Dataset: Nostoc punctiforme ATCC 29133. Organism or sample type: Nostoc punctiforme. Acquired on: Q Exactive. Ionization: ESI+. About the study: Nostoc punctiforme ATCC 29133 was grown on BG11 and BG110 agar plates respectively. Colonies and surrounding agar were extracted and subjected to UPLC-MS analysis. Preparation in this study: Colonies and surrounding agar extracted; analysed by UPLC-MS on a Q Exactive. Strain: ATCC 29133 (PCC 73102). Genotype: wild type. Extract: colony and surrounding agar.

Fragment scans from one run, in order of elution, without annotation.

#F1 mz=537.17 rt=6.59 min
strong (>30%): 428.8516 446.8618 299.0604
medium (5-30%): 167.0550 464.8716 300.0606 107.9667 410.8398 495.7957 485.8072 415.0350 301.0583 467.8009 282.9018
weak (<5%): 416.0357 368.8860 364.9465 451.8699

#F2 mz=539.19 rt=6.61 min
strong (>30%): 428.8518 446.8624 539.1927
medium (5-30%): 429.8522 447.8622 430.8496 464.8744 448.8614 452.8249 299.0593 300.0609 107.9668 466.8179 282.9027 368.8842 410.8415 451.8661 456.7985

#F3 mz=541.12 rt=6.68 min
strong (>30%): 541.1208 446.8630 428.8522 448.8615 539.1918 430.8494 447.8658 429.8497
medium (5-30%): 452.8264 466.8203 450.8031 464.8725 465.8698 432.8450 107.9664 467.8153 496.8190 470.3002

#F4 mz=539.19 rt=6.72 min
strong (>30%): 428.8517 446.8624 539.1935
medium (5-30%): 429.8520 430.8492 448.8593 447.8640 464.8714 299.0610 410.8427 452.8255 466.8217 282.9033 107.9673 301.0599 300.0623 368.8870 521.1838

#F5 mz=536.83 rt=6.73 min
strong (>30%): 299.0606 428.8510 167.0546
medium (5-30%): 446.8640 495.7971 415.0349 300.0614 467.7996 485.8119 107.9667 301.0586 149.0441 91.0575 359.0280 496.8003 239.0931 92.0394 282.9031

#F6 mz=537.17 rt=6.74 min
strong (>30%): 428.8513 446.8621 299.0605
medium (5-30%): 167.0545 300.0622 464.8739 107.9671 495.7968 282.9037 485.8127 415.0340 410.8411 467.8038 239.0941 451.8683 359.0273 301.0586 300.9126

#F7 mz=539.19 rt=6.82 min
strong (>30%): 428.8514 446.8616 539.1926
medium (5-30%): 448.8609 429.8506 447.8647 430.8486 466.8173 464.8768 107.9673 410.8426 299.0598 368.8846 301.0580 452.8248 300.0609 407.1496 282.9041

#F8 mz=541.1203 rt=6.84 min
strong (>30%): 541.1199 428.8498 446.8604 448.8590 430.8499 429.8526 539.1954 447.8607 452.8286 466.8181
medium (5-30%): 92.0395 454.8292 370.8752 107.9669 468.8195 368.8845 476.8124 389.1380

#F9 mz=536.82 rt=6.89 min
strong (>30%): 299.0603 300.0614 167.0548
medium (5-30%): 446.8627 415.0367 428.8483 495.8004 107.9671 485.8105 359.0280 467.8032 494.8107 92.0458 513.8045 301.0613 506.8200 239.0951 416.0366

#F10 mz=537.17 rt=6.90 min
strong (>30%): 428.8523 446.8625 299.0604
medium (5-30%): 167.0547 107.9668 300.0610 464.8719 485.8140 282.9029 495.7990 301.0572 415.0342 467.8000 300.9149 410.8378 368.8852 91.0575 344.9759

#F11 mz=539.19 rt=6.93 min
strong (>30%): 428.8513 446.8618 539.1932
medium (5-30%): 429.8508 448.8589 107.9667 447.8624 430.8490 464.8732 299.0608 466.8198 452.8260 300.0609 282.9036 301.0585 451.8671 410.8423 521.1801

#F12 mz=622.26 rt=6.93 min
strong (>30%): 256.1029
medium (5-30%): 428.8528 257.1052 107.9669 350.8927
weak (<5%): 446.8643 263.3113 220.9328 109.1176

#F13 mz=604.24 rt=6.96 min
strong (>30%): 238.0922
medium (5-30%): 428.8509 220.0816 350.8918 107.9668 512.7938 315.3774
weak (<5%): 446.8624 240.1083 488.8035 282.9053 392.8924 86.0922 528.2881 162.1035 259.2639 223.0421

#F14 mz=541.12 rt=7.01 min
strong (>30%): 541.1177 428.8511 446.8617 429.8529 539.1923 448.8615 430.8466 447.8607
medium (5-30%): 466.8154 452.8240 107.9665 431.8489 432.8465 232.9273 449.8602 478.8112 392.8607 521.1874

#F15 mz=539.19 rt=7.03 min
strong (>30%): 428.8518 446.8615 539.1923
medium (5-30%): 464.8736 429.8517 107.9668 430.8499 447.8620 448.8620 466.8160 452.8251 301.0585 299.0597 410.8408 300.9135 282.9036 451.8658 368.8853

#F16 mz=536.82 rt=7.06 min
strong (>30%): 299.0606 167.0548 428.8531 300.0617
medium (5-30%): 446.8623 107.9667 467.8020 495.7968 415.0338 485.8085 301.0579 223.0634 374.9024 416.0363 344.9745 239.0945 472.8047 487.8047

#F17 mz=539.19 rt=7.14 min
strong (>30%): 428.8516 446.8620 539.1931
medium (5-30%): 429.8528 464.8730 448.8589 452.8232 466.8180 430.8507 447.8626 282.9029 107.9668 299.0602 410.8403 300.0610 300.9136 389.1393 407.1504

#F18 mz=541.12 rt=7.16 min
strong (>30%): 541.1191 428.8507 539.1925 446.8648 430.8497 429.8520 448.8606 447.8626
medium (5-30%): 466.8176 410.8417 452.8224 92.0392 107.9671 449.8625 521.1824 476.8126 407.1524 525.4648

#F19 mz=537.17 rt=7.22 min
strong (>30%): 428.8510 446.8619 299.0602
medium (5-30%): 167.0548 300.0598 464.8740 107.9669 495.7966 282.9038 300.9138 415.0350 410.8390 485.8111 301.0581 496.8035 91.0576 92.0394 239.0940

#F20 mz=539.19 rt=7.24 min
strong (>30%): 428.8520 539.1922 446.8617
medium (5-30%): 429.8506 447.8589 452.8206 107.9668 464.8711 282.9032 448.8596 389.1394 434.8152 299.0609 301.0571 430.8498 300.0612 410.8391 407.1515

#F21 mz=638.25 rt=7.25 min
strong (>30%): 272.0977 254.0873
medium (5-30%): 156.0509 350.8913 210.0611
weak (<5%): 273.0995 140.0681 255.0881 418.8850 495.3210 107.9667 95.8906 142.8266 390.2334 132.1640 121.0931 114.1550

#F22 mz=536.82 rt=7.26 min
strong (>30%): 299.0603 167.0546
medium (5-30%): 428.8525 300.0619 446.8618 415.0341 467.8026 107.9667 495.7991 485.8114 301.0575 359.0269 282.9024 468.8132 91.0575 416.0323 474.2969 464.8745

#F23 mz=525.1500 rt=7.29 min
strong (>30%): 479.1416 279.0735 321.0835 365.1089 461.1331 405.1043 347.1006 434.0260
medium (5-30%): 480.1458 416.0151 107.9666 333.0839 363.0924 220.9339 392.8588 351.0947 149.0110 320.0700

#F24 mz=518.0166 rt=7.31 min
strong (>30%): 299.0605 320.0700 382.0406 167.0546 267.9279 353.1252
medium (5-30%): 107.9667 404.0241 344.9747 428.8414 430.8377 450.0260 250.9373 404.9681 451.0182 92.0458 452.8251 400.0519

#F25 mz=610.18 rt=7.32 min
strong (>30%): 355.0688
medium (5-30%): 299.0637 239.0939 356.0681 219.0529 91.0574 392.8583 323.3557 415.0374 227.2734 397.0987 167.0535

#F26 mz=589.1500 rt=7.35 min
strong (>30%): 589.1521 332.0640 517.1335
medium (5-30%): 350.0742 350.8912 107.9666
weak (<5%): 499.1215 90.9769 232.9267 225.1977 224.2210 282.9023 204.9626 262.7177 54.0338

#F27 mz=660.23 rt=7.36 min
strong (>30%): 660.2313
medium (5-30%): 92.0457 617.2298 107.9671 545.9740 411.2641 529.9695 334.8649 181.8551

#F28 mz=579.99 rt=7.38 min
strong (>30%): 140.0677 446.8629 465.9930 428.8511 466.9516
medium (5-30%): 484.0028 495.2010 486.0935 406.9939 421.8397 466.8222 434.0266 488.8029 388.9800 320.0707
weak (<5%): 463.1785 464.8727 464.8143

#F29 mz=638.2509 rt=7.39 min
strong (>30%): 272.0977 254.0872
medium (5-30%): 273.1005 156.0509 210.0615 255.0905
weak (<5%): 434.1533 140.0678 236.0770

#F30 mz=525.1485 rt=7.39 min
strong (>30%): 479.1422 365.1106 461.1309 321.0848 405.1048 347.0997 279.0732 434.0261 416.0157
medium (5-30%): 333.0855 351.0947 320.0696 480.1458 229.0369 462.1342 149.0117 247.0482 92.0461

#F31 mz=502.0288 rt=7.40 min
strong (>30%): 434.0277 416.0168 433.0046 451.0163 350.8903 431.9872 250.9377 232.9266 413.9763
medium (5-30%): 398.0046 90.9769 107.9667 414.9922 416.8396 444.8217 452.0240 388.8463 449.9990

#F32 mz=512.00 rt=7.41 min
strong (>30%): 465.9922 434.0271 416.0156 416.8451 484.0027 444.8380 107.9671
medium (5-30%): 398.8320 398.0055 385.9620 437.9984 466.9987 426.8264 428.8460 300.9127 232.9277 282.9027 424.8271

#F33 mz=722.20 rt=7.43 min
strong (>30%): 556.1544 615.1766
medium (5-30%): 589.1514 557.1561 321.0851 616.1840 439.9336 613.2165 242.7950 101.8638 116.9444 350.0738
weak (<5%): 165.8819 107.9675 111.9077

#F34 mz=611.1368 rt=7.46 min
strong (>30%): 611.1339
medium (5-30%): 355.0671 140.0673 239.0936 299.0605 91.0577
weak (<5%): 357.0648 373.0773 219.0531 356.0675 285.0088 320.0729 138.0543 362.4092 92.0380

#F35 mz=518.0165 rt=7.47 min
strong (>30%): 320.0706 299.0610 382.0405 404.0240 450.0327 400.0490
medium (5-30%): 422.0337 167.0557 107.9667 353.1251 451.0190 267.9275 470.1301 321.0740 433.0056 360.9739 342.9631 344.9746

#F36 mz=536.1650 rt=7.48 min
strong (>30%): 299.0606 167.0551
medium (5-30%): 382.0400 300.0610 320.0706 415.0351 495.7959 485.9946 404.0220 344.9754 450.0280 107.9667 400.0508 359.0250 467.9841 422.0320 416.0282 91.0577

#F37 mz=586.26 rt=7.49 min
strong (>30%): 296.1328 134.0807 450.0277 320.0699
medium (5-30%): 219.1076 382.0399 500.2302 221.1120 451.0235 86.0353 101.0598 517.9836 400.0519 297.1344 452.8328 433.0028 155.0696 141.0540

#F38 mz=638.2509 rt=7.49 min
strong (>30%): 272.0977 254.0873
medium (5-30%): 273.1004 156.0510 210.0612 255.0903
weak (<5%): 434.1501 236.0775

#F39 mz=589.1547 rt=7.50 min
strong (>30%): 589.1524 517.1323
medium (5-30%): 332.0634 350.0739 518.1337 499.1216
weak (<5%): 314.0531 451.0984 333.0666 351.0766 439.0994 355.0793 481.1115 260.0431 350.8904 404.0837 242.0329 138.0533

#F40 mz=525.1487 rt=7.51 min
strong (>30%): 479.1417 321.0839 461.1310 365.1100 279.0742 347.0995 416.0161 405.1053 434.0264 320.0704
medium (5-30%): 333.0850 351.0954 462.1338 480.1477 149.0114 398.0050 303.0741 247.0478

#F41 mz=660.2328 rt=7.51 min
strong (>30%): 660.2302
medium (5-30%): 617.2278 545.9753
weak (<5%): 320.0695 618.2306 527.9643 463.1725 358.0426 551.9669 139.1532 62.0407

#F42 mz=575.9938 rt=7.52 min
strong (>30%): 298.0882 299.0915 529.9888
medium (5-30%): 300.0927 336.0864 511.9784 318.0757 486.0936 530.9896 506.8237 517.9774
weak (<5%): 479.1408 531.9748 545.9736 320.0674 527.9611 504.0993 574.1755

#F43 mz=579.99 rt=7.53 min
strong (>30%): 140.0676
medium (5-30%): 465.9922 428.8506 446.8609 466.9503 486.0938 484.0043 416.0150 141.0710 434.0251
weak (<5%): 504.1056 495.2029 487.0980 532.0991 464.8700 505.9857 533.9775 92.0394

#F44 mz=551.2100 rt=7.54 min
strong (>30%): 186.0753 276.1063 138.0544 168.0649
medium (5-30%): 382.0383 144.0651 126.0544 465.9925 277.1098 506.8168 169.0680 444.0475 481.1892 400.0515 434.0266
weak (<5%): 320.0708 187.0786 139.0577

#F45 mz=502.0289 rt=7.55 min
strong (>30%): 434.0278 416.0163 433.0058 451.0163 431.9892 232.9275 413.9775
medium (5-30%): 414.9918 398.0046 250.9373 350.8905 449.9995 416.8349 452.0207 332.0637 350.0739 370.9927 462.0217

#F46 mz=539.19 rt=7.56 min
strong (>30%): 539.1922 428.8515
medium (5-30%): 446.8625 407.1505 480.0048 389.1419 521.1845 320.0703 430.8505 429.8517 448.8602 447.8618 335.0934 299.0605
weak (<5%): 138.0542 498.0160 464.8724 107.9667

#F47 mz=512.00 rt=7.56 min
strong (>30%): 465.9926 434.0256 416.0162 484.0028
medium (5-30%): 398.0029 437.9967 435.0262 107.9666 416.8443 466.9951 444.8367 138.0543 417.0200 456.0085 398.8317 426.8261 452.8257 92.0468

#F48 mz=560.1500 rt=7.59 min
strong (>30%): 479.1410 405.1049 365.1102 279.0731 321.0843 347.1001
medium (5-30%): 433.0038 480.1454 542.1370 461.1322 451.0175 351.0923 320.0687 138.0545 406.1100 288.9216 280.0751 247.0477

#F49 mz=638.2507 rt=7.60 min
strong (>30%): 272.0976 254.0872
medium (5-30%): 156.0512 273.1007 210.0612 140.0677 255.0896
weak (<5%): 434.1496 236.0775

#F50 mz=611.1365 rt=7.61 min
strong (>30%): 611.1338
medium (5-30%): 355.0689 140.0676 239.0937
weak (<5%): 320.0708 356.0684 285.0079 91.0575 299.0612 525.9645 479.1421 282.9054 566.7857 227.0762 486.0955 345.0124 400.2982 354.0470

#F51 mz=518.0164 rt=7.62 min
strong (>30%): 382.0402 320.0706 299.0596 404.0243 450.0289 400.0515
medium (5-30%): 353.1255 167.0551 470.1337 422.0325 451.0169 428.8398 342.9638 267.9273 430.8408 107.9666 360.9771 157.0832

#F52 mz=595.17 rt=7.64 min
strong (>30%): 320.0707 465.9944
medium (5-30%): 501.1229 486.0929 508.9558 526.9669 355.0695 484.0033 91.0576 498.9733 547.1304 321.0766 479.1407 285.0072 504.1058 160.1667 107.9667
weak (<5%): 347.0067

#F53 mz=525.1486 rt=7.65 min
strong (>30%): 479.1416 321.0841 461.1311 279.0740 365.1106 405.1048 347.0995
medium (5-30%): 333.0839 351.0950 480.1447 149.0117 303.0735 247.0480 462.1340 363.0942 131.0013 419.1212 261.0633

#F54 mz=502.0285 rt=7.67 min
strong (>30%): 232.9272 416.0152 434.0258 433.0052 350.8907 250.9372 431.9909 451.0156 370.9925 220.9338 342.9970 90.9769 388.8441
medium (5-30%): 107.9668 398.0053 157.0826 416.8393 438.8295

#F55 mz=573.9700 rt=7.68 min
strong (>30%): 298.0881
medium (5-30%): 362.8834 299.0916 380.8929 506.8195 479.1418 92.0460 232.9276 107.9666 250.9381 545.9751
weak (<5%): 517.9771 529.9865 365.1109 414.8392 510.7947 510.0353 405.1069

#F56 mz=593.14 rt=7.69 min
strong (>30%): 501.1232 547.1274
medium (5-30%): 483.1141 355.0690 502.1293 479.1445 91.0579 463.1766 288.9197 387.0941 369.0798 239.0943 427.0867 320.0693 486.0988 285.0061 107.9666 329.0476

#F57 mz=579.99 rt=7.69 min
strong (>30%): 140.0677
medium (5-30%): 428.8510 446.8612 466.9570 495.2038 465.9914
weak (<5%): 141.0709 388.9820 463.1766 484.9702 464.8747

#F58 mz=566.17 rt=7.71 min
strong (>30%): 481.1872
medium (5-30%): 482.1903 428.8500 201.0866 446.8646 463.1762 183.0757
weak (<5%): 350.8912

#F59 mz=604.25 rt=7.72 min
strong (>30%): 238.0925
medium (5-30%): 220.0822 239.0955
weak (<5%): 240.1094

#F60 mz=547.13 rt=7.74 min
strong (>30%): 463.1759 157.0830 481.1873
medium (5-30%): 413.2650 428.8513 350.8907 485.3560 90.9767 454.8244 404.9675 476.8082 282.9037 448.1458 300.9155 414.2678 426.8289 416.8395 110.0712
